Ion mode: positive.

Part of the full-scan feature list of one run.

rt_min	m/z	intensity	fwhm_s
15.98	560.523	2.9e1	5
15.98	523.499	1.9e1	4
15.98	675.644	1.9e1	5
15.98	494.469	1.8e1	4
15.98	124.088	1.4e1	4
15.99	565.547	4.0e1	5
15.99	245.885	2.2e1	14
15.99	612.634	2.2e1	4
15.99	518.461	1.8e1	6
15.99	584.512	1.5e1	3
15.99	715.216	1.4e1	4
15.99	507.463	1.3e1	3
15.99	497.480	1.3e1	5
15.99	481.461	1.2e1	8
15.99	731.727	1.1e1	6
16.00	553.545	3.2e1	7
16.00	186.984	2.2e1	6
16.00	573.522	1.6e1	3
16.00	165.990	1.2e1	7
16.00	228.193	1.2e1	6
16.00	741.699	1.0e1	4
16.01	596.609	4.5e1	5
16.01	548.522	4.2e1	3
16.01	567.567	3.8e1	4
16.01	658.615	3.5e1	4
16.01	549.513	2.7e1	6
16.01	631.599	2.6e1	11
16.01	102.127	2.6e1	16
16.01	706.701	2.2e1	8
16.01	671.629	1.4e1	5
16.02	617.586	3.4e1	5
16.02	609.614	3.3e1	8
16.02	716.699	2.1e1	7
16.02	170.103	1.3e1	3
16.02	618.590	4.4e1	5
16.02	593.569	4.0e1	2
16.02	601.538	2.8e1	11
16.02	661.656	2.4e1	4
16.02	732.711	1.3e1	6
16.03	539.532	2.7e1	10
16.03	102.127	2.6e1	16
16.03	561.500	2.2e1	6
16.03	527.528	1.5e1	4
16.03	555.454	1.2e1	3
16.04	652.666	3.9e1	9
16.04	574.535	3.7e1	11
16.04	674.661	3.0e1	5
16.04	670.618	2.2e1	3
16.04	556.584	2.1e1	6
16.04	528.551	1.9e1	3
16.04	712.684	1.8e1	4
16.04	684.651	1.6e1	4
16.05	629.586	3.2e1	10
16.05	603.560	3.0e1	15
16.05	551.536	2.8e1	6
16.05	677.656	2.6e1	6
16.05	642.606	2.4e1	4
16.05	443.344	1.2e1	6
16.05	513.521	1.1e1	4
16.06	646.623	4.7e1	23
16.06	662.656	4.7e1	10
16.06	583.599	2.8e1	2
16.06	284.920	2.1e1	5
16.07	600.547	2.6e1	3
16.07	182.185	1.9e1	6
16.07	729.720	1.1e1	4
16.07	399.305	8.1e0	6
16.07	575.416	7.8e0	3
16.08	540.546	4.0e1	6
16.08	522.503	3.2e1	4
16.08	645.617	2.3e1	5
16.08	555.567	2.3e1	16
16.08	681.718	1.2e1	6
16.08	384.354	1.1e1	4
16.08	595.590	3.5e1	13
16.08	115.968	1.4e1	8
16.08	444.468	7.1e0	5
16.09	591.560	4.2e1	6
16.09	510.497	3.6e1	7
16.09	575.523	2.4e1	11
16.09	597.615	1.7e1	4
16.09	544.476	1.6e1	6
16.09	507.458	1.4e1	5
16.10	644.599	4.1e1	3
16.10	688.673	3.1e1	25
16.10	635.617	2.9e1	3
16.10	569.583	2.9e1	16
16.10	185.112	8.1e0	5
16.11	636.642	4.7e1	4
16.11	593.582	4.3e1	19
16.11	498.511	2.3e1	5
16.11	533.473	2.0e1	6
16.11	709.697	1.4e1	5
16.11	716.191	1.2e1	3
16.12	623.624	2.3e1	6
16.12	686.665	2.2e1	5
16.12	667.676	1.9e1	6
16.12	464.415	1.1e1	6
16.12	467.435	7.1e0	4
16.13	182.190	2.7e1	9
16.13	519.454	1.5e1	4
16.13	215.124	1.3e1	4
16.13	658.621	4.2e1	3
16.13	628.568	2.7e1	4
16.13	716.687	2.5e1	4
16.13	532.483	1.8e1	4
16.13	391.283	1.4e1	7
16.13	726.702	1.2e1	3
16.14	512.510	4.4e1	4
16.14	674.647	3.5e1	14
16.14	145.956	2.5e1	11
16.14	584.599	2.5e1	4
16.14	103.960	2.3e1	6
16.14	273.171	2.2e1	5
16.14	665.677	2.1e1	7
16.14	112.084	2.1e1	6
16.14	245.887	1.5e1	4
16.14	250.186	1.4e1	2
16.15	600.547	2.6e1	8
16.15	561.515	2.6e1	6
16.15	570.594	2.4e1	3
16.15	617.565	2.2e1	3
16.15	105.957	1.3e1	10
16.15	528.449	1.1e1	3
16.16	605.584	2.9e1	4
16.16	141.989	2.6e1	4
16.16	284.913	2.2e1	7
16.16	598.618	1.9e1	5
16.16	597.606	1.7e1	3
16.16	715.660	1.4e1	6
16.17	602.553	4.1e1	4
16.17	589.548	3.0e1	10
16.17	694.699	2.2e1	4
16.17	572.526	2.1e1	5
16.17	586.539	2.0e1	5
16.17	547.505	1.8e1	3
16.17	705.691	1.5e1	4
16.17	724.685	1.1e1	9
16.17	443.333	1.0e1	5
16.18	678.673	4.5e1	14
16.18	664.673	3.8e1	11
16.18	182.962	3.3e1	9
16.18	542.555	2.3e1	12
16.18	647.624	2.2e1	3
16.18	598.535	2.1e1	4
16.18	480.442	1.6e1	6
16.18	528.555	1.5e1	6
16.18	486.501	1.3e1	5
16.18	489.410	1.2e1	4
16.19	526.538	3.9e1	7
16.19	686.653	2.5e1	4
16.19	677.668	2.3e1	8
16.19	521.483	2.0e1	6
16.19	694.726	1.8e1	5
16.19	650.655	4.1e1	5
16.19	579.567	3.9e1	6
16.19	146.982	3.6e1	14
16.19	654.625	2.7e1	5
16.19	510.506	2.7e1	6
16.19	112.088	2.7e1	13
16.19	556.569	2.5e1	7
16.19	625.660	2.3e1	5
16.19	667.689	1.9e1	5
16.19	495.481	1.4e1	2
16.20	217.100	1.2e1	5
16.21	565.548	3.8e1	4
16.21	692.693	2.3e1	4
16.21	507.477	1.9e1	6
16.21	730.704	1.7e1	5
16.21	612.657	1.6e1	6
16.21	503.417	9.7e0	5
16.21	165.989	9.3e0	6
16.22	184.985	4.7e1	4
16.22	520.479	2.4e1	3
16.22	629.542	2.0e1	5
16.22	484.494	1.7e1	5
16.22	229.149	1.0e1	6
16.23	588.552	3.3e1	4
16.23	537.510	2.9e1	19
16.23	684.644	2.4e1	9
16.23	498.502	2.4e1	7
16.23	549.520	2.3e1	4
16.23	494.466	2.3e1	4
16.23	523.489	2.0e1	10
16.24	615.553	1.9e1	8
16.24	500.518	1.6e1	7
16.24	535.502	1.5e1	4
16.24	492.449	1.3e1	2
16.24	575.532	3.1e1	8
16.25	633.154	4.6e1	4
16.25	524.510	4.0e1	19
16.25	635.634	3.3e1	3
16.25	141.987	2.7e1	4
16.25	511.498	2.1e1	6
16.25	102.093	1.7e1	5
16.25	726.673	1.0e1	3
16.25	464.437	7.1e0	4
16.26	551.525	2.9e1	7
16.26	651.651	2.4e1	5
16.26	105.954	1.0e1	6
16.26	384.352	1.0e1	7
16.26	709.756	8.1e0	3
16.26	101.965	7.5e0	4
16.27	536.519	3.9e1	25
16.27	607.605	2.8e1	5
16.27	598.551	2.7e1	5
16.27	569.590	2.5e1	6
16.27	101.507	9.3e0	10
16.27	716.189	8.1e0	6
16.28	672.631	2.7e1	2
16.28	702.691	1.9e1	6
16.28	171.143	1.2e1	6
16.28	756.724	8.1e0	6
16.29	660.637	3.9e1	4
16.29	522.496	3.6e1	10
16.29	621.619	3.2e1	6
16.29	534.503	2.9e1	7
16.29	140.996	2.3e1	12
16.29	570.475	2.3e1	5
16.29	719.714	2.0e1	5
16.29	498.509	2.0e1	4
16.29	527.537	1.7e1	7
16.29	517.451	1.6e1	6
16.29	641.558	1.1e1	8
16.30	574.536	3.6e1	9
16.30	688.665	3.4e1	12
16.30	136.023	3.2e1	19
16.30	601.544	2.3e1	9
16.30	682.712	1.5e1	4
16.30	726.694	1.5e1	6
16.30	616.572	4.3e1	7
16.30	662.652	4.2e1	8
16.30	638.641	3.9e1	4
16.30	548.514	3.5e1	5
16.30	112.092	2.3e1	4
16.30	493.455	1.5e1	5
16.31	581.572	4.1e1	3
16.31	102.130	3.3e1	7
16.31	182.194	2.8e1	8
16.31	716.683	2.5e1	5
16.31	573.522	2.3e1	5
16.31	186.981	2.0e1	10
16.31	546.493	2.0e1	5
16.31	157.084	1.0e1	3
16.31	491.440	9.7e0	3
16.32	338.347	4.6e1	8
16.32	649.643	2.9e1	3
16.32	633.609	2.1e1	4
16.32	677.671	2.1e1	5
16.32	532.478	1.8e1	3
16.32	705.687	1.7e1	5
16.32	488.382	9.1e0	6
16.32	641.688	9.1e0	5
16.32	502.441	7.1e0	3
16.33	535.508	2.6e1	5
16.33	696.642	2.0e1	4
16.33	556.590	1.8e1	4
16.33	499.506	9.1e0	4
16.34	596.607	4.4e1	4
16.34	567.563	3.9e1	20
16.34	583.600	2.5e1	4
16.34	600.549	2.5e1	4
16.34	506.477	1.9e1	5
16.35	526.540	3.6e1	8
16.35	522.506	3.1e1	10
16.35	692.694	3.1e1	5
16.35	690.681	2.8e1	10
16.35	561.513	2.2e1	9
16.35	171.149	1.5e1	8
16.35	170.097	1.2e1	5
16.35	459.383	6.1e0	4
16.35	603.560	3.3e1	7
16.35	631.591	2.6e1	10
16.35	563.536	2.5e1	4
16.35	619.598	2.5e1	6
16.35	494.461	2.0e1	8
16.35	111.518	1.6e1	6
16.35	659.639	1.6e1	8
16.35	391.295	1.4e1	5
16.35	463.406	6.1e0	6
16.36	610.631	3.9e1	9
16.37	630.596	3.7e1	10
16.37	508.483	2.6e1	7
16.37	487.393	1.4e1	6
16.37	215.128	1.3e1	4
16.38	566.575	4.6e1	3
16.38	579.562	3.7e1	9
16.38	588.547	3.3e1	5
16.38	644.622	2.8e1	3
16.38	551.524	2.8e1	5
16.38	512.520	2.6e1	4
16.38	647.626	2.6e1	6
16.38	520.477	2.1e1	3
16.38	478.432	1.0e1	8
16.38	581.484	9.0e0	5
16.39	540.552	3.9e1	10
16.39	548.504	3.4e1	3
16.39	660.636	3.1e1	4
16.39	605.585	2.9e1	4
16.39	546.496	2.7e1	8
16.39	628.576	2.6e1	9
16.39	600.559	2.2e1	5
16.39	217.109	1.9e1	7
16.39	433.234	8.1e0	4
16.40	338.343	3.9e1	4
16.40	577.542	3.3e1	13
16.40	605.577	3.2e1	4
16.40	546.483	2.5e1	8
16.40	141.985	2.0e1	4
16.41	650.651	4.2e1	4
16.41	648.643	4.0e1	8
16.41	636.644	4.4e1	4
16.41	562.534	3.6e1	8
16.41	243.886	2.2e1	4
16.41	679.666	2.0e1	5
16.41	113.018	1.1e1	6
16.42	534.501	3.1e1	7
16.42	607.597	3.0e1	4
16.42	589.538	2.7e1	3
16.42	575.538	2.6e1	7
16.42	700.649	2.3e1	3
16.42	586.536	2.3e1	10
16.42	686.650	2.1e1	5
16.42	491.425	2.0e1	6
16.42	693.724	9.3e0	4
16.42	479.418	9.1e0	4
16.43	632.603	4.5e1	13
16.43	143.961	4.0e1	17
16.43	615.553	2.8e1	6
16.43	406.331	2.1e1	4
16.43	533.473	2.0e1	9
16.43	677.680	1.5e1	3
16.43	105.957	1.4e1	7
16.43	505.438	1.4e1	5
16.43	495.464	1.3e1	6
16.44	554.562	3.9e1	3
16.44	574.523	2.8e1	4
16.44	559.480	2.0e1	2
16.44	573.505	2.0e1	4
16.44	525.506	1.9e1	6
16.44	530.468	1.9e1	6
16.44	570.473	1.9e1	5
16.44	111.522	1.6e1	7
16.44	142.100	1.1e1	6
16.44	746.755	9.1e0	4
16.45	273.175	3.1e1	4
16.45	136.025	2.9e1	5
16.45	651.638	2.6e1	6
16.46	664.662	3.1e1	5
16.46	616.571	2.8e1	5
16.46	670.630	2.1e1	12
16.46	667.620	1.8e1	6
16.46	597.621	1.6e1	4
16.46	557.491	1.5e1	5
16.46	574.542	3.2e1	8
16.46	149.025	1.2e1	9
16.46	742.702	1.1e1	4
16.46	259.159	1.0e1	2
16.46	142.992	8.1e0	6
16.47	677.652	2.6e1	5
16.47	541.549	1.4e1	4
16.48	536.508	3.0e1	3
16.48	510.513	2.6e1	6
16.48	413.278	2.0e1	3
16.48	525.526	2.0e1	5
16.48	505.444	1.5e1	3
16.49	675.637	2.5e1	4
16.49	601.527	2.4e1	5
16.49	659.641	1.9e1	5
16.49	391.289	1.7e1	6
16.49	157.086	1.5e1	18
16.49	111.517	1.4e1	3
16.49	493.462	9.1e0	3
16.49	500.516	7.4e0	3
16.50	676.673	3.3e1	9
16.50	182.191	3.2e1	13
16.50	674.648	3.2e1	10
16.50	512.513	2.6e1	4
16.50	243.882	1.9e1	5
16.50	700.659	1.9e1	9
16.50	145.962	1.4e1	5
16.51	554.556	4.1e1	5
16.51	624.623	3.6e1	5
16.51	536.524	3.3e1	3
16.51	588.536	3.2e1	4
16.51	140.999	2.2e1	4
16.51	652.580	1.7e1	4
16.51	498.513	1.5e1	5
16.51	484.482	1.3e1	3
16.51	541.446	8.1e0	4
16.52	634.621	4.7e1	9
16.52	604.573	4.6e1	9
16.52	551.530	2.7e1	9
16.52	519.471	1.3e1	4
16.52	583.477	5.1e0	6
16.52	602.555	3.3e1	4
16.52	605.572	2.9e1	12
16.52	103.958	2.8e1	32
16.52	598.515	2.1e1	3
16.52	698.661	1.7e1	3
